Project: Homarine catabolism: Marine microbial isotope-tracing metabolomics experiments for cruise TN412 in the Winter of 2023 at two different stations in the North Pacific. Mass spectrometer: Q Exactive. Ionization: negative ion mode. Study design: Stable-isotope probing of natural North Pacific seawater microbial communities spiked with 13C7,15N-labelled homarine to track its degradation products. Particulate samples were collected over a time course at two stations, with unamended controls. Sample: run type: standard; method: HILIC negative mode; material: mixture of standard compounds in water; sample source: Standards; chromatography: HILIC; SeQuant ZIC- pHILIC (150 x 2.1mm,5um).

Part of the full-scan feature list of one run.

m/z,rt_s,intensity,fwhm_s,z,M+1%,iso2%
274.010,758,4.3e4,8,-,-,-
200.041,759,1.3e5,11,-,-,-
142.050,759,8.9e4,9,-,-,-
182.043,759,7.7e4,11,-,-,-
116.071,759,7.2e4,11,-,-,-
216.018,759,4.7e4,8,-,-,-
240.034,760,5.0e4,10,-,-,-
162.078,760,3.7e4,12,-,-,-
212.017,760,3.5e4,14,-,-,-
77.968,762,3.6e4,20,-,-,-
156.942,763,8.3e4,21,-,-,-
165.077,763,5.8e4,30,-,-,-
94.003,763,5.6e4,31,-,-,-
228.089,763,4.7e4,7,-,-,-
158.071,763,3.5e4,7,-,-,-
662.102,764,1.4e5,13,1,23,-
208.949,764,4.7e4,12,-,-,-
61.043,764,4.3e4,8,-,-,-
132.983,765,3.9e5,72,-,-,-
134.981,765,1.0e5,44,-,-,-
61.004,765,9.9e4,22,-,-,-
212.236,765,4.1e4,31,-,-,-
151.039,765,3.5e4,29,-,-,-
61.017,766,3.9e5,9,-,-,-
169.051,768,3.8e4,18,-,-,-
98.024,770,2.7e5,13,-,-,-
74.023,770,1.9e5,20,-,-,-
138.030,770,7.3e4,18,-,-,-
236.002,770,5.4e4,8,-,-,-
178.061,770,4.8e4,20,-,-,-
86.515,770,4.8e4,9,-,-,-
112.039,771,3.3e5,10,-,-,-
214.020,771,6.0e4,9,-,-,-
72.008,771,5.9e4,89,-,-,-
254.000,771,5.2e4,5,-,-,-
149.962,771,4.7e4,43,-,-,-
88.003,771,4.5e4,16,-,-,-
137.046,771,4.1e4,7,-,-,-
196.010,772,5.3e4,11,-,-,-
72.992,772,3.8e4,12,-,-,-
196.022,773,5.3e4,8,-,-,-
147.030,773,5.2e4,37,-,-,-
203.093,775,5.2e4,16,-,-,-
272.924,775,4.9e4,34,-,-,-
558.064,776,1.4e5,12,-,-,-
89.023,776,5.0e4,69,-,-,-
174.078,776,4.1e4,35,-,-,-
162.078,776,4.1e4,15,-,-,-
256.946,776,4.0e4,42,-,-,-
151.062,777,4.0e4,35,-,-,-
61.037,777,5.7e4,8,-,-,-
222.929,777,3.7e4,13,-,-,-
169.097,778,4.6e4,20,-,-,-
256.236,778,3.6e4,9,-,-,-
188.057,779,4.4e4,20,-,-,-
94.963,779,4.1e4,10,-,-,-
96.959,779,3.7e4,10,-,-,-
61.017,780,3.9e5,6,-,-,-
78.918,780,3.6e4,21,-,-,-
61.001,781,2.5e5,14,-,-,-
404.105,781,5.1e4,10,-,-,-
157.011,781,4.2e4,14,-,-,-
363.078,782,1.2e5,11,-,-,-
363.091,782,3.9e4,13,-,-,-
61.027,784,6.8e4,10,-,-,-
210.986,784,5.8e4,14,-,-,-
156.056,785,7.5e4,8,-,-,-
115.029,785,6.3e4,12,-,-,-
403.071,785,4.2e4,9,-,-,-
172.051,785,3.8e4,7,-,-,-
161.046,786,8.6e4,36,-,-,-
210.078,786,6.2e4,8,-,-,-
142.040,786,5.7e4,35,-,-,-
200.094,786,4.9e4,9,-,-,-
132.019,786,3.9e4,11,-,-,-
272.924,786,3.7e4,11,-,-,-
191.093,787,5.3e4,20,-,-,-
225.089,787,4.8e4,21,-,-,-
179.057,787,4.4e4,5,-,-,-
199.062,787,3.7e4,8,-,-,-
188.954,787,3.6e4,13,-,-,-
151.062,787,3.5e4,5,-,-,-
130.040,788,3.2e5,7,-,-,-
116.024,788,1.3e5,4,-,-,-
111.019,788,1.1e5,33,-,-,-
120.019,788,8.0e4,9,-,-,-
107.037,788,4.2e4,19,-,-,-
81.045,789,3.6e5,43,-,-,-
122.035,789,3.5e5,7,-,-,-
107.024,789,2.8e5,8,-,-,-
95.024,789,2.5e5,25,-,-,-
65.997,789,2.3e5,9,-,-,-
124.050,789,2.2e5,34,-,-,-
108.019,789,1.9e5,7,-,-,-
149.046,789,1.7e5,7,-,-,-
69.008,789,1.7e5,4,-,-,-
186.078,789,1.7e5,19,-,-,-
138.066,789,1.4e5,8,-,-,-
76.987,789,1.2e5,4,-,-,-
173.082,789,1.1e5,7,-,-,-
125.035,789,1.1e5,33,-,-,-
94.029,789,9.2e4,34,-,-,-
84.019,789,8.0e4,13,-,-,-
164.082,789,7.4e4,37,-,-,-
98.035,789,6.5e4,7,-,-,-
94.003,789,6.0e4,6,-,-,-
160.062,789,5.9e4,21,-,-,-
79.029,789,5.3e4,46,-,-,-
162.078,789,4.8e4,38,-,-,-
158.071,789,4.5e4,36,-,-,-
196.062,789,4.5e4,26,-,-,-
95.060,789,4.3e4,7,-,-,-
169.051,789,4.3e4,5,-,-,-
73.016,789,4.0e4,5,-,-,-
146.054,789,3.8e4,21,-,-,-
124.054,789,3.7e4,13,-,-,-
84.044,789,3.6e4,8,-,-,-
302.533,790,3.1e5,13,2,21,-
157.011,790,4.2e4,9,-,-,-
94.040,790,3.9e4,34,-,-,-
101.060,790,1.1e5,71,-,-,-
607.078,791,1.5e5,13,1,26,-
117.018,791,1.2e5,13,-,-,-
61.027,791,7.5e4,9,-,-,-
628.045,793,6.0e4,13,-,-,-
76.987,794,1.4e5,6,-,-,-
150.030,794,6.0e4,27,-,-,-
193.073,794,3.6e4,11,-,-,-
61.017,795,3.6e5,10,-,-,-
207.977,795,1.1e5,10,-,-,-
189.979,795,6.8e4,7,-,-,-
212.239,795,3.9e4,18,-,-,-
78.958,796,1.3e5,12,-,-,-
103.998,796,8.6e4,57,-,-,-
61.004,796,6.5e4,32,-,-,-
88.003,796,3.5e4,7,-,-,-
96.968,797,3.7e5,15,-,-,-
237.055,797,1.2e5,13,-,-,-
61.027,797,7.9e4,11,-,-,-
87.019,797,4.5e4,24,-,-,-
223.954,797,4.1e4,12,-,-,-
129.030,797,4.0e4,12,-,-,-
212.017,797,3.5e4,28,-,-,-
61.115,798,1.7e5,28,-,-,-
168.990,798,1.3e5,15,-,-,-
204.088,798,3.8e4,47,-,-,-
61.001,799,2.9e5,8,-,-,-
151.039,799,3.8e4,6,-,-,-
71.013,800,6.4e4,24,-,-,-
205.994,800,4.2e4,9,-,-,-
126.030,800,3.8e4,26,-,-,-
115.029,801,4.6e4,20,-,-,-
151.050,801,4.0e4,28,-,-,-
166.014,802,5.6e4,14,-,-,-
122.024,803,3.5e5,13,-,-,-
221.972,803,3.0e5,13,-,-,-
119.060,803,9.7e4,15,-,-,-
127.050,803,4.8e4,24,-,-,-
164.046,803,6.8e4,23,-,-,-
279.963,803,5.3e4,15,-,-,-
135.970,803,4.2e4,11,-,-,-
152.046,804,8.4e4,20,-,-,-
142.040,804,6.3e4,14,-,-,-
210.078,804,5.7e4,25,-,-,-
169.051,804,4.9e4,12,-,-,-
205.073,804,4.8e4,31,-,-,-
84.027,804,4.5e4,9,-,-,-
228.089,804,4.3e4,12,-,-,-
117.045,804,4.0e4,34,-,-,-
212.876,804,3.6e4,13,-,-,-
107.037,805,4.2e4,25,-,-,-
122.071,805,3.9e4,16,-,-,-
143.915,805,3.8e4,19,-,-,-
214.933,806,3.9e4,11,-,-,-
167.057,806,3.7e4,29,-,-,-
99.925,807,5.4e4,26,-,-,-
221.060,808,3.3e5,13,-,-,-
61.036,809,8.6e4,5,-,-,-
61.004,809,5.0e4,4,-,-,-
261.040,809,3.9e4,9,-,-,-
82.029,810,3.7e5,24,-,-,-
66.008,810,3.4e5,4,-,-,-
98.035,810,6.6e4,22,-,-,-
110.024,810,4.6e4,44,-,-,-
137.046,810,4.0e4,34,-,-,-
148.112,810,3.7e4,14,-,-,-
272.924,811,4.9e4,63,-,-,-
207.953,811,4.1e4,20,-,-,-
171.138,811,3.7e4,17,-,-,-
61.115,812,1.5e5,11,-,-,-
147.030,812,3.6e4,8,-,-,-
95.060,814,3.7e4,21,-,-,-
256.946,815,4.0e4,27,-,-,-
61.017,816,3.5e5,5,-,-,-
80.011,816,3.7e4,6,-,-,-
61.001,817,1.4e5,4,-,-,-
169.097,817,4.3e4,20,-,-,-
188.954,817,4.4e4,20,-,-,-
191.093,818,4.3e4,15,-,-,-
229.011,819,2.9e5,16,-,-,-
222.929,819,3.9e4,27,-,-,-
132.983,820,4.0e5,26,-,-,-
61.036,820,5.3e4,11,-,-,-
214.933,820,5.3e4,14,-,-,-
174.974,820,3.7e4,7,-,-,-
155.035,820,3.5e4,9,-,-,-
122.975,822,1.8e5,31,-,-,-
260.026,822,4.7e4,8,-,-,-
84.027,825,4.6e4,16,-,-,-
116.034,825,3.9e4,9,-,-,-
151.039,825,3.6e4,17,-,-,-
150.030,826,4.6e4,20,-,-,-
245.014,827,6.6e4,20,-,-,-
220.970,827,5.8e4,14,-,-,-
156.056,827,5.0e4,26,-,-,-
210.059,828,1.5e5,13,-,-,-
150.958,828,4.9e4,41,-,-,-
204.966,828,4.5e4,18,-,-,-
71.013,828,4.4e4,31,-,-,-
87.019,828,3.8e4,25,-,-,-
226.054,829,1.3e5,29,-,-,-
184.007,829,7.0e4,29,-,-,-
93.019,829,6.1e4,15,-,-,-
142.040,829,4.1e4,19,-,-,-
148.112,829,3.5e4,17,-,-,-
61.115,830,1.8e5,20,-,-,-
214.080,830,1.3e5,118,-,-,-
141.000,830,9.9e4,68,-,-,-
196.062,830,4.1e4,11,-,-,-
283.630,830,3.9e4,99,-,-,-
135.970,830,3.6e4,12,-,-,-
159.030,830,3.6e4,6,-,-,-
82.029,830,3.0e5,14,-,-,-
90.009,830,2.7e5,6,-,-,-
95.024,830,2.3e5,26,-,-,-
115.075,830,1.5e5,126,-,-,-
121.040,830,1.4e5,15,-,-,-
76.003,830,5.9e4,14,-,-,-
158.046,830,5.9e4,27,-,-,-
94.003,830,5.4e4,23,-,-,-
146.054,830,5.3e4,16,-,-,-
165.077,830,5.3e4,22,-,-,-
72.992,830,4.6e4,11,-,-,-
100.003,830,4.5e4,5,-,-,-
191.057,830,3.7e4,21,-,-,-
176.046,830,3.7e4,6,-,-,-
135.019,830,3.7e4,5,-,-,-
204.088,830,3.7e4,13,-,-,-
61.001,831,2.7e5,8,-,-,-
139.050,831,5.8e4,14,-,-,-
201.078,831,5.3e4,11,-,-,-
76.987,831,4.9e4,8,-,-,-
426.022,832,1.0e5,12,-,-,-
124.055,832,4.0e4,22,-,-,-
172.976,833,1.1e5,43,-,-,-
133.013,833,7.3e4,16,-,-,-
180.957,833,5.8e4,47,-,-,-
211.912,834,7.3e4,17,-,-,-
112.998,834,7.0e4,9,-,-,-
212.235,834,6.8e4,14,-,-,-
207.953,834,5.8e4,20,-,-,-
212.017,834,5.0e4,70,-,-,-
108.019,835,1.6e5,3,-,-,-
134.046,835,7.9e4,18,-,-,-
135.030,835,6.6e4,46,-,-,-
135.067,835,5.8e4,9,-,-,-
176.082,835,5.0e4,8,-,-,-
95.060,835,4.9e4,11,-,-,-
208.949,835,4.8e4,38,-,-,-
149.962,835,4.7e4,74,-,-,-
179.057,835,3.8e4,6,-,-,-
61.017,836,3.2e5,8,-,-,-
191.975,836,6.6e4,15,-,-,-
466.002,836,6.5e4,15,-,-,-
447.992,836,5.5e4,20,-,-,-
222.929,836,4.2e4,36,-,-,-
157.011,837,5.0e4,20,-,-,-
188.954,837,4.7e4,16,-,-,-
198.956,838,6.4e4,48,-,-,-
61.036,841,8.2e4,23,-,-,-
135.970,844,3.5e4,5,-,-,-
104.024,845,3.7e4,12,-,-,-
61.027,846,7.5e4,30,-,-,-
282.020,848,2.0e5,10,2,28,-
587.017,849,9.3e4,10,-,-,-
256.946,849,5.8e4,37,-,-,-
148.112,849,3.6e4,6,-,-,-
61.017,852,4.0e5,7,-,-,-
135.944,852,1.5e5,55,-,-,-
212.239,852,3.8e4,17,-,-,-
187.062,853,5.4e4,6,-,-,-
198.078,853,4.9e4,7,-,-,-
96.008,853,3.8e4,9,-,-,-
206.952,856,1.6e5,67,-,-,-
214.080,856,1.3e5,130,-,-,-
174.940,857,6.0e4,41,-,-,-
190.918,858,4.0e4,27,-,-,-
212.132,858,3.9e4,156,-,-,-
238.948,860,4.0e4,19,-,-,-
61.005,860,3.9e4,10,-,-,-
174.974,860,3.5e4,16,-,-,-
107.035,861,3.3e5,4,-,-,-
169.097,861,3.8e4,17,-,-,-
99.925,864,4.6e4,39,-,-,-
61.036,866,7.3e4,80,-,-,-
362.051,867,3.9e5,11,1,11,-
180.521,867,4.9e4,9,-,-,-
260.026,869,5.0e4,5,-,-,-
232.895,869,4.3e4,11,-,-,-
67.029,870,5.6e4,9,-,-,-
187.946,870,5.4e4,12,-,-,-
113.034,870,5.3e4,8,-,-,-
216.089,870,3.7e4,10,-,-,-
230.897,870,3.6e4,10,-,-,-
118.040,871,1.4e5,5,-,-,-
286.915,871,4.4e4,13,-,-,-
190.073,871,3.7e4,13,-,-,-
114.925,873,1.4e5,10,-,-,-
71.013,873,1.3e5,14,-,-,-
152.965,873,1.2e5,10,-,-,-
228.924,873,6.4e4,14,-,-,-
242.905,873,4.1e4,16,-,-,-
226.927,874,1.4e5,14,-,-,-
61.027,874,6.2e4,13,-,-,-
742.068,875,1.6e5,18,-,-,-
190.939,875,1.0e5,14,-,-,-
151.973,875,8.9e4,11,-,-,-
168.980,875,5.7e4,12,-,-,-
119.060,875,5.1e4,15,-,-,-
122.975,875,3.6e4,11,-,-,-
527.958,877,1.2e5,17,-,-,-
61.037,877,6.5e4,5,-,-,-
61.005,877,5.3e4,21,-,-,-
149.962,877,4.5e4,27,-,-,-
743.071,877,4.0e4,14,-,-,-
284.918,877,3.7e4,15,-,-,-
121.051,878,2.2e5,16,-,-,-
122.035,878,2.1e5,7,-,-,-
175.062,878,1.6e5,7,-,-,-
108.019,878,1.5e5,7,-,-,-
111.055,878,1.4e5,11,-,-,-
125.034,878,9.3e4,14,-,-,-
263.475,878,7.2e4,9,-,-,-
140.045,878,5.5e4,5,-,-,-
133.059,878,5.3e4,13,-,-,-
96.008,878,5.0e4,37,-,-,-
191.093,878,4.7e4,8,-,-,-
98.035,878,3.5e4,23,-,-,-
123.055,879,1.7e5,16,-,-,-
93.008,879,1.5e5,13,-,-,-
61.115,879,1.5e5,9,-,-,-
309.507,879,9.5e4,11,-,-,-
76.987,879,3.7e4,18,-,-,-
61.017,880,3.1e5,7,-,-,-
216.089,880,5.1e4,11,-,-,-
84.019,880,4.8e4,15,-,-,-
165.077,880,3.6e4,9,-,-,-
66.008,882,1.9e5,11,-,-,-
101.060,882,1.0e5,46,-,-,-
104.024,882,5.9e4,8,-,-,-
337.906,882,3.9e4,18,-,-,-
208.949,883,5.1e4,27,-,-,-
150.958,883,4.9e4,18,-,-,-
185.082,883,4.2e4,9,-,-,-
88.003,883,3.6e4,8,-,-,-
134.981,886,1.4e5,28,-,-,-
133.984,887,1.2e5,145,-,-,-
214.933,887,5.9e4,20,-,-,-
211.912,887,5.8e4,25,-,-,-
222.929,887,4.5e4,21,-,-,-
272.924,887,4.4e4,19,-,-,-
87.019,887,4.0e4,26,-,-,-
61.017,888,3.2e5,7,-,-,-
256.946,888,6.4e4,20,-,-,-
238.948,888,3.7e4,12,-,-,-
82.029,890,2.6e5,7,-,-,-
84.019,890,6.0e4,7,-,-,-
160.062,890,4.6e4,16,-,-,-
61.027,891,6.3e4,16,-,-,-
110.024,891,3.5e4,20,-,-,-
190.974,892,1.6e5,24,-,-,-
135.944,892,1.6e5,44,-,-,-
188.954,892,5.2e4,18,-,-,-
127.050,892,4.3e4,12,-,-,-
61.017,893,4.1e5,6,-,-,-
61.002,894,1.1e5,7,-,-,-
71.013,894,3.7e4,12,-,-,-
192.972,895,7.7e4,27,-,-,-
198.956,895,4.4e4,32,-,-,-
212.236,897,5.2e4,19,-,-,-
101.034,897,4.1e4,17,-,-,-
61.037,898,5.1e4,23,-,-,-
355.025,899,6.0e4,11,-,-,-
230.999,899,3.6e4,13,-,-,-
76.987,900,5.0e4,7,-,-,-
283.630,900,3.5e4,34,-,-,-
191.019,902,3.2e5,15,-,-,-
344.040,902,1.7e5,14,-,-,-
212.989,902,9.0e4,17,-,-,-
305.069,902,7.3e4,15,-,-,-
